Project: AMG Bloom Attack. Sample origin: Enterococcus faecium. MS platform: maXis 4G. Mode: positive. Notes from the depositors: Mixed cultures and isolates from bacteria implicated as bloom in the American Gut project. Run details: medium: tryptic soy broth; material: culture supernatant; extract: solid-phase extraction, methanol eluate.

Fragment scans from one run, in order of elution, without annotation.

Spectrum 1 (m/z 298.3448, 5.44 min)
<masses>298.3477 241.0764 255.0434 263.2338 274.9877 217.0009 254.2869 85.0980 141.0692 257.0352 76.9265 104.9640 195.1161 197.9845 174.8972 155.1652 169.0882 257.2478 170.0123</masses>
<heights>100.0 10.7 9.0 7.0 6.5 5.7 5.7 5.5 5.5 5.5 5.2 5.2 5.2 5.2 5.0 4.7 4.5 4.3 3.5</heights>

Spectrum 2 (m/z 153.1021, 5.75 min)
<masses>153.1032 135.0880 117.0693 98.9813 122.0864 123.0927 136.0726 92.0497 108.0689 120.9575 139.9570 133.9296 111.0660</masses>
<heights>100.0 46.0 11.2 9.8 9.8 9.5 9.5 8.4 8.4 7.7 7.4 6.7 4.6</heights>

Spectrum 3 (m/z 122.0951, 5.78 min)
<masses>105.0693 122.0944 119.0194 79.0566 104.8589</masses>
<heights>100.0 28.5 6.7 6.3 5.0</heights>

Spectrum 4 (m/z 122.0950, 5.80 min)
<masses>105.0684 122.0958 80.9744</masses>
<heights>100.0 35.7 4.2</heights>

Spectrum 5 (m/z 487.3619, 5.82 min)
<masses>487.3595 95.0872 233.1216 359.9347 234.1409 275.0071 271.0940 413.0956 440.8006 356.2186 409.2039 95.0096 442.1088 104.9853 125.0500 284.8430 290.9935 293.0545 273.0397 440.9611 448.1648 226.9487</masses>
<heights>100.0 5.0 5.0 4.2 3.9 3.9 3.8 3.8 3.8 3.4 3.3 3.2 3.2 3.1 3.1 3.1 3.1 3.1 2.9 2.9 2.9 2.8</heights>

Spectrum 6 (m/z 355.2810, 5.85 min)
<masses>355.2831 307.0876 235.0625 332.3053 338.3851 325.0792 77.0022 271.0927 154.9414 212.9942 263.2391 336.3412 117.0759 195.1042 313.2810 81.0675 252.0217 221.1498 240.1213 303.2628 121.0638 332.1036</masses>
<heights>100.0 11.7 9.5 8.6 8.6 8.4 8.1 8.1 7.8 7.5 7.5 7.5 7.2 6.7 6.7 6.4 6.4 6.1 6.1 6.1 5.9 5.9</heights>

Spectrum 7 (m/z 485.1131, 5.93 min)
<masses>485.1121 225.0379 299.0621 227.0408 177.1088 412.6667 295.0784 250.9330 403.1548 167.0549 307.1805 338.1869 168.0052 329.0094 375.0207 169.0511 225.0576 418.0349 483.2922 149.0444 162.8808 269.0502</masses>
<heights>100.0 2.9 2.8 2.4 2.3 2.0 1.9 1.8 1.8 1.7 1.7 1.7 1.6 1.6 1.6 1.6 1.6 1.6 1.5 1.5 1.5 1.5</heights>

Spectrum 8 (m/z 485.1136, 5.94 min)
<masses>485.1133 301.0529 227.0400 289.1028 167.0502 225.0499 226.0682 471.1264 86.0965 228.0249 270.9756 297.0006 321.0521 300.0636 200.2342 479.1689 143.1169 226.0310 399.0954 209.0104 215.1388 262.0881</masses>
<heights>100.0 3.2 3.1 2.8 2.7 2.7 2.7 1.9 1.8 1.8 1.8 1.7 1.6 1.5 1.4 1.4 1.4 1.4 1.4 1.3 1.3 1.3</heights>

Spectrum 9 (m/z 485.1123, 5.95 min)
<masses>485.1126 301.0538 361.0604 404.9046 482.4045 331.1595 427.1956 302.0523 421.0128 433.4685 180.9037 219.1613 455.0739 202.9310 309.1156 321.0955 225.0592 272.8516 196.9984 337.1752 140.1059 234.9402</masses>
<heights>100.0 3.2 2.5 2.5 2.5 2.4 2.4 2.3 2.2 2.2 2.2 2.0 2.0 1.9 1.9 1.9 1.9 1.9 1.8 1.8 1.7 1.7</heights>

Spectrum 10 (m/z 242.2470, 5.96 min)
<masses>242.2483 138.1042 225.1522 187.1539 181.1452 86.1052 154.0629 116.9259 226.2097 232.8505 120.0753 197.1317 175.0773 189.1143 217.1229 111.0750</masses>
<heights>100.0 12.5 11.7 11.0 10.7 8.5 7.8 7.5 7.5 7.1 6.4 6.4 6.0 5.7 5.3 4.3</heights>

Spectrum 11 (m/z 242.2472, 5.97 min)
<masses>242.2476 120.0818 164.0801 181.0980 238.1092 86.0920 126.0806 155.1013 129.9999 123.0527 122.1014 169.1314 98.0566 137.1387 191.1199 203.8914 163.1396 93.0651 154.0710 97.0668 131.9639 194.9123</masses>
<heights>100.0 7.3 4.5 3.9 3.9 3.6 3.5 3.5 3.3 3.0 2.8 2.8 2.5 2.5 2.5 2.5 2.4 2.3 2.3 2.2 1.8 1.8</heights>

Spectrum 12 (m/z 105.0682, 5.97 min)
<masses>105.0677 77.0352</masses>
<heights>100.0 17.0</heights>

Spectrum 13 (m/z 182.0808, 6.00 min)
<masses>182.0821 155.1218 153.1406 170.0811 165.0728 136.0849 86.0948 124.0821 127.1182 126.0265 164.0717 138.0592 141.9524 83.0661 139.0608 125.0697</masses>
<heights>100.0 30.2 24.6 11.1 10.5 10.2 8.9 8.9 8.6 8.0 7.1 6.8 5.5 5.2 5.2 3.4</heights>

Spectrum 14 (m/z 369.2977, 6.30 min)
<masses>369.2961 316.0603 156.0047 217.0748 321.0945 341.0909 125.9813 325.1049 188.0727 243.0223 137.1277 157.1000 317.9213 325.0356 142.0843 146.0121 176.9839 248.0224 259.0851</masses>
<heights>100.0 10.3 9.7 7.4 7.1 7.1 6.8 6.8 6.5 6.5 6.2 6.2 6.2 6.2 5.6 5.3 5.0 4.7 3.8</heights>

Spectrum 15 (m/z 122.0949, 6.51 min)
<masses>122.0973 105.0688 106.0727</masses>
<heights>100.0 78.9 7.4</heights>

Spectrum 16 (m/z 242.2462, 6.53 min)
<masses>242.2478 225.1561 120.0788 84.0830 224.0803 230.0943 112.0730 95.0866 109.1002 167.1107 168.9791 125.1198 94.0634 130.0839 190.1177 202.8955 197.1212 226.1653 152.1377 198.1700 117.9695 218.0300</masses>
<heights>100.0 15.1 10.7 9.3 8.0 7.0 6.8 5.8 5.0 5.0 4.8 4.6 4.0 4.0 4.0 4.0 3.8 3.8 3.6 3.2 3.0 2.4</heights>

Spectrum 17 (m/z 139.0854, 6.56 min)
<masses>139.0862 121.0759 122.0663 123.0709 116.9669 109.0640 113.1076 96.0684</masses>
<heights>100.0 17.1 10.2 8.2 7.1 6.1 3.9 2.7</heights>

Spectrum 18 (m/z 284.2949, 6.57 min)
<masses>284.2952 88.0751 135.1185 181.0967 163.9689 90.9728 281.8734 282.2897 259.1055 79.0228 156.0052 228.8993 230.8881 267.1949 245.1165 89.0804 242.2337 215.9881 149.1278 268.3029</masses>
<heights>100.0 10.5 4.3 3.9 3.7 3.4 3.4 3.4 3.1 2.9 2.8 2.6 2.6 2.6 2.5 2.4 2.3 2.1 1.8 1.5</heights>

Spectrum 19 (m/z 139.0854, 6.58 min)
<masses>139.0862 109.0726 121.0760 116.9708 132.9211 97.0635 119.9556 122.0818 121.0564</masses>
<heights>100.0 24.7 15.0 11.6 9.4 6.1 5.8 5.5 4.7</heights>

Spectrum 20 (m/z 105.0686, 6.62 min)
<masses>105.0688 79.0527 103.0539 93.0161 95.0482</masses>
<heights>100.0 10.8 7.6 5.1 4.9</heights>

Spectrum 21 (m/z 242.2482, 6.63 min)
<masses>242.2483 225.1564 85.0382 197.1645 129.1025 84.0785 181.1491 98.0577 224.2141 181.0890 126.0810 147.1137 172.1140 113.1106 183.1463 111.1140 147.0891 170.1076 125.0698 141.1025 173.1065 226.9362</masses>
<heights>100.0 19.7 7.2 3.8 2.8 2.7 2.2 2.1 2.1 1.9 1.8 1.8 1.8 1.8 1.8 1.7 1.7 1.7 1.6 1.5 1.4 1.4</heights>

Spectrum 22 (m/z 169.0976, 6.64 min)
<masses>169.0977 152.0683 126.0582 84.9574 86.0908 111.0392 143.1178</masses>
<heights>100.0 12.6 11.4 10.2 8.9 6.5 6.5</heights>

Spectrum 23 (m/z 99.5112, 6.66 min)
<masses>97.0092 81.7753 97.5085 88.0028 90.5087 89.0037</masses>
<heights>100.0 12.5 10.3 9.3 8.7 8.4</heights>

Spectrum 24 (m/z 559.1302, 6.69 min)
<masses>559.1317 223.0623 225.0567 360.1867 302.0693 301.0591 356.0746 374.1025 286.0202 357.0664 147.0588 373.1080 169.0583 227.0345 110.0669 284.0334 250.9863 292.1639 226.0116 267.0032 287.0091 355.0665</masses>
<heights>100.0 4.8 4.5 3.1 3.1 2.6 2.3 2.1 2.0 1.9 1.7 1.7 1.7 1.7 1.6 1.6 1.5 1.5 1.4 1.4 1.4 1.4</heights>

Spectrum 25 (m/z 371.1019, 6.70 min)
<masses>355.0727 285.0118 91.0557 268.9765 299.0653 356.0744 266.9996 84.0801 167.0939 303.0157 357.0742 268.0211 191.1023 307.0235 226.0429 234.8353 339.1278 82.0625 369.2765 107.0861 259.9960 332.0531</masses>
<heights>100.0 69.1 30.9 28.4 20.9 19.2 17.0 15.6 14.2 14.2 13.8 12.1 11.7 10.3 9.9 9.6 9.6 8.9 8.9 8.2 8.2 8.2</heights>

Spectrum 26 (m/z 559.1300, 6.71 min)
<masses>559.1283 301.0594 373.0962 357.0683 360.1933 225.0597 372.1028 224.0653 223.0652 300.0605 374.1016 371.1003 268.9902 168.1049 380.4685 533.1799 284.9611 98.0211 227.0350 225.0319 301.2171 285.0164</masses>
<heights>100.0 4.7 4.4 3.6 3.5 3.2 3.2 2.9 2.6 2.3 2.2 2.0 2.0 1.6 1.5 1.5 1.5 1.4 1.3 1.3 1.3 1.2</heights>

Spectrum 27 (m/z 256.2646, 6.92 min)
<masses>256.2650 107.0828 197.1269 151.1094 191.1499 162.9491 84.9589 238.2508 126.0555 168.0851 233.8799 209.0373 235.8978</masses>
<heights>100.0 13.4 12.8 8.9 7.9 7.5 7.2 7.2 6.9 6.9 6.2 4.3 3.6</heights>

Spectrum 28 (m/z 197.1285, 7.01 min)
<masses>197.1293 98.0610 154.0723 169.1351 124.1172 119.9471 154.9722 139.1419 100.0691 127.0822 137.1028 142.1515 126.0407 135.0808 180.0623 137.0729</masses>
<heights>100.0 10.7 5.8 3.9 2.8 2.5 2.0 1.9 1.8 1.8 1.8 1.8 1.7 1.6 1.6 1.3</heights>

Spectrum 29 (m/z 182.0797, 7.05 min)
<masses>182.0826 140.0674 155.1115 149.0477 164.0678 125.0481 125.0646 141.0678 116.0488 119.9665 123.0323 138.0933 127.1093 109.0874 138.0731 147.9629 149.0188 153.1371 137.1062</masses>
<heights>100.0 11.7 11.5 8.7 8.7 7.0 7.0 7.0 6.7 6.4 5.9 5.9 5.6 5.0 5.0 5.0 3.9 3.9 3.6</heights>

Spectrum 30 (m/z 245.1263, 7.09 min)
<masses>245.1267 221.1510 124.0851 120.0762 154.0729 179.0895 120.1308 174.1289 212.2713 203.0658 130.0505 212.1491 98.0596 121.0674 207.0070 99.0697 119.9553 125.0689 201.0611 218.1358 196.8925 211.0702</masses>
<heights>100.0 27.1 24.0 18.4 15.6 14.6 13.9 12.8 12.2 9.4 9.0 9.0 8.3 8.3 8.3 8.0 7.6 7.6 7.6 7.6 7.3 7.3</heights>

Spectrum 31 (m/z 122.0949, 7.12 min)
<masses>105.0685 122.0949 79.0511 112.9641 101.0120</masses>
<heights>100.0 20.2 8.4 6.1 5.3</heights>

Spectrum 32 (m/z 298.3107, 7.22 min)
<masses>298.3105 256.2611 188.0723 260.8886 296.2889 256.9050 251.9096 102.0909 176.9923 103.0942 86.0955 257.2631 130.1235 184.8855 282.1035 277.2563 111.0431 193.9042 257.2472</masses>
<heights>100.0 13.3 9.6 7.4 7.2 6.5 6.3 6.1 5.9 5.4 5.0 5.0 4.6 4.6 4.6 4.4 3.7 3.7 3.7</heights>

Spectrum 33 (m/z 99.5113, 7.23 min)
<masses>98.0068 97.0063 91.0293 88.9988 74.9321 88.0036</masses>
<heights>100.0 83.0 34.0 31.9 26.6 23.4</heights>

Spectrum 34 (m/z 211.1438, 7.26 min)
<masses>211.1445 86.0948 154.0713 98.0572 183.1520 110.0527 87.0999 189.0499 122.0794 146.0579 165.0751 165.1360 173.9725 192.9095 124.0371 153.0632 168.1347</masses>
<heights>100.0 20.0 9.1 8.3 7.2 4.0 3.3 2.9 2.6 2.1 2.1 2.1 2.1 2.0 1.9 1.9 1.8</heights>

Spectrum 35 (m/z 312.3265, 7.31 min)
<masses>312.3264 88.0738 116.0946 115.0295 111.0976 84.0892 270.2757 310.3160 188.0715 181.0826 251.0907 169.1381 182.1336 88.0316 206.0611 243.2923 271.2515 89.0760 237.1100 236.0229 266.2706 242.9023</masses>
<heights>100.0 10.1 1.0 0.8 0.8 0.8 0.7 0.7 0.7 0.7 0.7 0.7 0.7 0.6 0.6 0.6 0.6 0.6 0.6 0.5 0.5 0.5</heights>

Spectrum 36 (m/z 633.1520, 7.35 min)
<masses>633.1503 225.0432 373.0971 301.0732 300.0632 357.0626 244.1225 224.0622 355.0662 227.0226 229.0214 448.1168 356.0794 299.0659 372.0966 618.5497 220.0220 250.9727 266.9962 467.1053 91.0566 295.1154</masses>
<heights>100.0 9.2 7.3 4.8 3.8 3.4 3.3 3.3 3.3 3.1 3.1 2.9 2.2 2.1 2.1 2.0 1.9 1.9 1.9 1.8 1.8 1.7</heights>

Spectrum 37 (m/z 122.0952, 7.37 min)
<masses>105.0681 122.0953 80.0547</masses>
<heights>100.0 17.2 5.4</heights>

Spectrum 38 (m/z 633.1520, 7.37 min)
<masses>633.1475 224.0653 371.1086 431.0896 357.0675 299.0516 373.0793 182.0824 237.1200 115.9654 268.9883 226.0425 556.1997 226.0221 282.2693 297.0990 437.7863 136.0758 225.0515 221.8582 173.9699 225.0325</masses>
<heights>100.0 11.0 9.1 8.7 8.0 7.8 7.6 6.7 6.7 6.3 6.1 5.8 5.8 5.6 5.4 5.4 5.4 5.2 5.2 5.0 4.8 4.8</heights>

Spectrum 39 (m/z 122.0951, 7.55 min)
<masses>105.0679 122.0930 89.0061 79.0530 106.0630</masses>
<heights>100.0 24.3 7.4 6.0 5.3</heights>

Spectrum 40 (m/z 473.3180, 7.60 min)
<masses>417.2551 361.1942 473.3172 305.1301 249.0681 418.2561 362.1961 306.1353 173.0344 250.0692 363.1960</masses>
<heights>100.0 85.0 60.0 58.3 51.3 29.5 18.9 12.0 11.3 6.1 4.8</heights>

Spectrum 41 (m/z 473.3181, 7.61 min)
<masses>417.2573 361.1931 249.0667 473.3171 305.1281 418.2563 362.1962 173.0348 250.0714 306.1367</masses>
<heights>100.0 61.0 58.2 42.4 37.4 16.8 11.7 10.8 8.0 6.0</heights>

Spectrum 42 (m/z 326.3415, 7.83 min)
<masses>284.2950 326.3432 285.2964</masses>
<heights>100.0 73.9 13.3</heights>

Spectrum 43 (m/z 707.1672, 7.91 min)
<masses>707.1682 371.0945 300.0604 355.0711 373.0934 299.0616 224.0621 287.0151 266.9989 431.0915 429.0911 225.0533 223.0626 298.0869 446.1260 226.0454 447.1224 268.9986 285.0110 360.0312 210.0119 225.0003</masses>
<heights>100.0 5.4 4.6 4.6 4.5 3.5 3.5 3.4 3.2 3.1 2.8 2.7 2.3 2.3 2.2 2.1 2.0 1.9 1.8 1.8 1.7 1.7</heights>

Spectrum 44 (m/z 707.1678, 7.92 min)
<masses>707.1713 373.0998 225.0424 227.0400 371.0966 431.0897 356.0724 372.1053 299.0615 429.0921 300.0645 269.0002 355.0720 447.1191 287.0167 357.0600 430.0783 298.0843 362.0292 226.0509 374.1003 281.0522</masses>
<heights>100.0 7.4 6.6 6.2 5.3 5.3 5.1 4.4 4.3 4.1 3.2 3.1 3.0 2.7 2.4 2.3 2.3 2.2 2.2 2.1 2.1 2.1</heights>

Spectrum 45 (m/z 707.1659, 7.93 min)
<masses>707.1687 355.0695 224.0612 373.0945 223.0606 447.1226 225.0447 301.0642 359.0184 357.0746 299.0844 298.0854 299.0672 431.0843 184.9734 287.0035 374.0906 285.1004 285.0155 343.9987 508.1019 372.0947</masses>
<heights>100.0 7.6 6.2 6.1 5.6 4.8 4.8 4.5 4.5 4.2 3.8 3.4 3.4 3.4 3.2 3.0 2.9 2.8 2.8 2.8 2.8 2.5</heights>

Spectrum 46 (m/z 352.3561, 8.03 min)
<masses>352.3577 284.2939 130.1180 114.0865 141.1614 147.1166 203.0929 156.0759 350.1630 227.0995 295.1561 117.0919 184.9827 100.0719 83.0714 314.3096 204.9229 207.2609 85.1024 310.3458 282.0873</masses>
<heights>100.0 8.8 5.0 4.7 4.7 4.4 4.3 3.8 3.8 3.6 3.6 3.5 3.5 3.3 3.0 2.8 2.4 2.4 2.2 2.2 2.1</heights>

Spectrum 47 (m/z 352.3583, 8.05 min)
<masses>352.3586 101.0787 263.1717 285.3033 310.3390 100.0742 350.1112 284.2937 83.0692 168.0673 316.1739 144.9344 275.8926 162.9058</masses>
<heights>100.0 7.7 7.5 7.5 7.0 6.8 5.9 5.6 5.4 5.4 5.2 4.9 4.9 4.4</heights>

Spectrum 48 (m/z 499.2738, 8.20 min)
<masses>499.2754 190.9901 203.1031 211.1490 317.1755 107.9660 497.0250 497.2710 482.3102 285.8124 310.8377 188.1469 251.1396 81.0422 219.1144 322.3397 381.2451 475.3877 162.9091 233.1253 363.0502 294.1256</masses>
<heights>100.0 11.5 10.9 9.0 8.7 8.4 8.4 8.4 7.8 7.1 7.1 6.8 6.8 6.5 6.5 5.9 5.9 5.9 5.6 5.6 5.6 5.3</heights>

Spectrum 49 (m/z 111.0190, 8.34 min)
<masses>97.0086 88.0035 106.0135 98.0059 107.0112 89.0020 109.0170</masses>
<heights>100.0 44.0 39.9 17.7 8.5 5.9 5.4</heights>

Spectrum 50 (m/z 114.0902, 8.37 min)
<masses>114.0892 108.0082 111.0126 92.9477 97.0626 77.0371</masses>
<heights>100.0 5.5 5.2 5.0 3.4 3.2</heights>

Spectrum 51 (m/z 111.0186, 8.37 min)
<masses>97.0073 106.0131 98.0074 88.0032 107.0121 100.0114 89.0027 111.0200 92.9964 90.0015 78.9846 78.9997 79.9971 109.0188 75.9463 83.9939 105.9511 93.9998</masses>
<heights>100.0 52.4 35.9 34.4 23.1 19.2 14.3 14.1 7.9 7.5 6.8 6.4 6.4 5.7 5.5 5.5 4.8 4.6</heights>

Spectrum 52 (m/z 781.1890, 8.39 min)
<masses>781.1893 225.0431 299.0612 356.0703 373.1007 371.0982 372.1046 447.1174 355.0703 430.0915 223.0658 300.0592 149.0458 357.0710 429.0867 226.0420 431.0779 359.0253 445.1271 374.0986 266.9967 358.0730</masses>
<heights>100.0 17.5 12.3 12.0 12.0 10.8 10.5 10.0 9.8 8.7 8.0 7.5 7.1 6.8 6.7 6.0 5.8 5.4 5.4 5.3 5.2 5.2</heights>

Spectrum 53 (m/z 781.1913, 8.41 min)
<masses>781.1887 371.1010 355.0674 372.1001 373.0991 299.0642 225.0406 356.0725 300.0572 357.0643 297.0842 223.0624 431.0867 446.1227 301.0578 226.0492 430.0921 285.0051 227.0455 429.0925 432.0727 224.0652</masses>
<heights>100.0 20.4 13.4 13.1 11.8 11.0 8.8 7.3 6.3 6.3 6.1 5.7 5.6 5.6 5.2 5.0 4.9 4.8 4.0 3.9 3.9 3.5</heights>

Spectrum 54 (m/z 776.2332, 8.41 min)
<masses>371.1040 299.0608 285.0102 225.0452 223.0641 355.0701 445.1212 356.0710 429.0909 373.0955 372.1069 300.0641 446.1195 359.0247 297.0801 360.0303 281.0506 503.1113 283.0327 301.0617 267.0176 167.0537</masses>
<heights>100.0 59.4 53.8 50.4 38.9 29.2 29.2 26.1 23.2 22.1 21.7 21.2 20.3 20.0 14.6 14.6 14.4 14.1 11.5 10.6 10.3 9.8</heights>

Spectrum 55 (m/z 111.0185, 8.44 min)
<masses>97.0085 106.0137 88.0034 98.0053 97.0508 100.0092 78.9978 96.9583</masses>
<heights>100.0 80.4 41.8 19.1 5.6 5.3 5.1 4.4</heights>

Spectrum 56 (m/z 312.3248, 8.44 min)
<masses>312.3269 156.0755 285.1614 136.0723 147.0172 150.9774 200.8645 281.1264 118.0650 99.1124 250.1753 310.3065 89.0813 254.1454 257.1766 208.0869 254.0792</masses>
<heights>100.0 14.3 10.0 8.9 8.9 8.6 8.6 8.6 7.9 7.5 7.5 7.5 7.1 6.1 6.1 5.0 4.3</heights>

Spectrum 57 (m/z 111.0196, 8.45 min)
<masses>97.0083 88.0034 106.0127 98.0066 88.9994 87.0061 78.9969 100.0121 107.0108</masses>
<heights>100.0 49.5 34.2 22.2 15.4 10.3 7.1 5.4 4.3</heights>

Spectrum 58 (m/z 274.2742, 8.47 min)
<masses>274.2741 106.0862 221.1316 190.1087 79.0543 120.0757 138.0600 206.0867 107.9703 213.0870 215.0823 259.1437 210.2208 175.0980</masses>
<heights>100.0 11.5 10.7 9.5 9.1 9.1 8.3 7.9 7.5 6.0 6.0 6.0 5.6 4.4</heights>

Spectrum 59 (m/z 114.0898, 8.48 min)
<masses>114.0906 99.0055 90.0001 90.9438 79.0534 96.0790</masses>
<heights>100.0 10.1 5.4 5.2 5.1 4.2</heights>

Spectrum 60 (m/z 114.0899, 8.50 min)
<masses>114.0889 99.0041 102.0071 91.0003 92.9481 96.0720</masses>
<heights>100.0 12.0 5.8 5.2 5.2 3.9</heights>
